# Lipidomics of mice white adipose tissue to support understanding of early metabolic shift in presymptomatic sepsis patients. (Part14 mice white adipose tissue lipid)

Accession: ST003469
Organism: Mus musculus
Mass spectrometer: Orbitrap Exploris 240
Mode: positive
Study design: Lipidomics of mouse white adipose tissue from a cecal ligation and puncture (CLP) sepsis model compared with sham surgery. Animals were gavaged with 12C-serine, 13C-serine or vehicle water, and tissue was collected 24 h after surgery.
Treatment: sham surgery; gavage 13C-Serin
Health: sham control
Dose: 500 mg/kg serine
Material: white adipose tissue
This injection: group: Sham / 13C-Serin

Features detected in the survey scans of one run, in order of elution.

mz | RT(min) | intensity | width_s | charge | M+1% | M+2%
714.473 | 2.17 | 2.3e6 | 4 | 1 | 46 | 11
331.284 | 2.17 | 2.1e6 | 5 | 1 | 19 | -
735.485 | 2.17 | 1.7e6 | 4 | 1 | 48 | 43
1037.772 | 2.17 | 1.5e6 | 3 | 1 | 59 | -
762.504 | 2.17 | 1.5e6 | 4 | 1 | 37 | -
683.544 | 2.17 | 1.4e6 | 4 | - | - | -
685.520 | 2.17 | 1.3e6 | 5 | 1 | 43 | -
680.535 | 2.17 | 1.1e6 | 3 | 2 | 102 | -
685.030 | 2.17 | 1.0e6 | 3 | - | - | -
408.368 | 2.17 | 7.6e5 | 4 | 1 | 24 | -
797.476 | 2.17 | 7.3e5 | 5 | 1 | 53 | -
712.514 | 2.17 | 7.1e5 | 5 | - | - | -
729.536 | 2.17 | 6.5e5 | 4 | - | - | -
413.324 | 2.17 | 6.0e5 | 3 | - | - | -
391.342 | 2.17 | 5.6e5 | 5 | 1 | 22 | -
399.259 | 2.17 | 5.6e5 | 5 | 1 | 35 | -
706.991 | 2.17 | 5.3e5 | 3 | - | - | -
369.240 | 2.17 | 5.1e5 | 4 | - | - | -
730.538 | 2.17 | 5.0e5 | 3 | 1 | 54 | -
432.227 | 2.17 | 4.5e5 | 3 | - | - | -
729.486 | 2.17 | 4.1e5 | 5 | - | - | -
712.590 | 2.17 | 3.7e5 | 5 | - | - | -
313.274 | 2.18 | 2.7e6 | 5 | 1 | 20 | -
371.240 | 2.18 | 6.3e5 | 5 | 1 | 22 | -
669.156 | 2.18 | 5.7e5 | 6 | 1 | 53 | 41
447.099 | 2.19 | 4.2e6 | 4 | 1 | 38 | 25
429.089 | 2.19 | 1.5e6 | 5 | 1 | 37 | 24
241.074 | 2.19 | 6.6e5 | 5 | - | - | -
630.173 | 2.19 | 5.8e5 | 4 | 1 | 51 | -
533.280 | 2.20 | 4.2e5 | 5 | 1 | 41 | -
597.116 | 2.22 | 2.7e6 | 5 | 1 | 53 | 38
616.142 | 2.22 | 1.6e6 | 4 | 1 | 42 | -
483.226 | 2.22 | 7.0e5 | 7 | - | - | -
709.541 | 2.22 | 3.9e5 | 5 | - | - | -
579.427 | 2.22 | 3.9e5 | 6 | 2 | 67 | -
228.196 | 2.23 | 2.9e6 | 3 | 1 | 15 | -
408.308 | 2.23 | 2.2e6 | 3 | - | - | -
742.636 | 2.23 | 8.8e5 | 4 | 1 | 55 | -
250.178 | 2.23 | 7.2e5 | 4 | - | - | -
226.180 | 2.23 | 4.4e5 | 3 | - | - | -
211.169 | 2.23 | 4.1e5 | 4 | - | - | -
505.087 | 2.24 | 2.4e6 | 10 | 1 | 46 | 31
459.416 | 2.24 | 1.7e6 | 3 | 1 | 34 | -
445.400 | 2.24 | 9.2e5 | 3 | - | - | -
224.128 | 2.24 | 8.7e5 | 43 | - | - | -
373.081 | 2.24 | 8.6e5 | 9 | - | - | -
778.674 | 2.24 | 7.7e5 | 2 | - | - | -
580.105 | 2.24 | 6.8e5 | 4 | 1 | 55 | -
424.283 | 2.24 | 6.1e5 | 3 | - | - | -
432.160 | 2.24 | 4.4e5 | 3 | - | - | -
448.185 | 2.25 | 4.5e6 | 4 | 1 | 34 | 25
476.217 | 2.25 | 3.9e6 | 4 | 1 | 40 | 19
375.095 | 2.25 | 1.8e6 | 5 | 1 | 19 | -
431.385 | 2.25 | 1.6e6 | 3 | 1 | 32 | -
431.159 | 2.25 | 9.1e5 | 3 | - | - | -
557.414 | 2.25 | 7.0e5 | 4 | 2 | 41 | -
347.316 | 2.25 | 6.2e5 | 4 | - | - | -
490.233 | 2.25 | 5.8e5 | 3 | - | - | -
915.789 | 2.25 | 5.5e5 | 3 | 1 | 78 | -
469.114 | 2.25 | 4.2e5 | 3 | - | - | -
695.097 | 2.25 | 4.1e5 | 3 | - | - | -
267.000 | 2.25 | 3.8e5 | 4 | - | - | -
732.189 | 2.26 | 5.7e5 | 4 | 1 | 55 | -
484.417 | 2.26 | 4.2e5 | 4 | - | - | -
690.141 | 2.27 | 5.8e6 | 5 | 1 | 61 | 45
718.172 | 2.27 | 1.6e6 | 5 | 1 | 72 | 44
658.206 | 2.27 | 4.3e5 | 4 | 1 | 54 | -
746.203 | 2.27 | 3.9e5 | 4 | 1 | 59 | -
568.156 | 2.28 | 3.0e6 | 4 | 1 | 52 | 30
582.172 | 2.28 | 9.0e5 | 4 | 1 | 60 | -
388.394 | 2.28 | 7.1e5 | 49 | - | - | -
314.342 | 2.28 | 4.4e5 | 9 | - | - | -
595.136 | 2.28 | 4.0e5 | 9 | 1 | 50 | -
561.053 | 2.29 | 1.0e6 | 4 | 1 | 43 | 45
545.079 | 2.29 | 7.1e5 | 5 | 1 | 51 | -
521.116 | 2.29 | 5.0e5 | 5 | - | - | -
535.401 | 2.30 | 3.8e5 | 4 | 2 | 87 | -
494.173 | 2.31 | 7.1e5 | 4 | 1 | 48 | 22
447.118 | 2.31 | 5.6e5 | 5 | 1 | 33 | -
445.120 | 2.32 | 2.6e6 | 5 | - | - | -
874.483 | 2.34 | 5.6e5 | 3 | 1 | 73 | 43
463.131 | 2.36 | 2.8e6 | 6 | 1 | 38 | -
480.157 | 2.36 | 2.4e6 | 5 | 1 | 40 | 22
547.083 | 2.36 | 1.2e6 | 4 | 1 | 42 | 28
760.256 | 2.36 | 6.6e5 | 7 | 1 | 61 | 46
732.225 | 2.36 | 4.9e5 | 3 | 1 | 70 | 48
704.193 | 2.37 | 3.6e6 | 5 | 1 | 64 | 50
669.156 | 2.37 | 6.3e5 | 6 | 1 | 60 | 47
687.166 | 2.37 | 5.6e5 | 4 | 1 | 63 | 50
415.037 | 2.37 | 5.1e5 | 10 | 1 | 33 | 25
630.173 | 2.37 | 4.5e5 | 4 | 1 | 56 | 37
943.715 | 2.38 | 1.4e6 | 4 | 1 | 53 | 16
691.530 | 2.38 | 4.5e5 | 4 | 1 | 48 | -
449.152 | 2.39 | 1.7e6 | 3 | 1 | 25 | -
214.918 | 2.39 | 1.4e6 | 3 | - | - | -
371.240 | 2.39 | 1.0e6 | 5 | 1 | 17 | -
750.374 | 2.39 | 9.3e5 | 3 | - | - | -
465.126 | 2.39 | 9.1e5 | 7 | 1 | 37 | 65
210.110 | 2.39 | 8.7e5 | 5 | - | - | -
387.182 | 2.39 | 7.7e5 | 3 | 1 | 19 | -
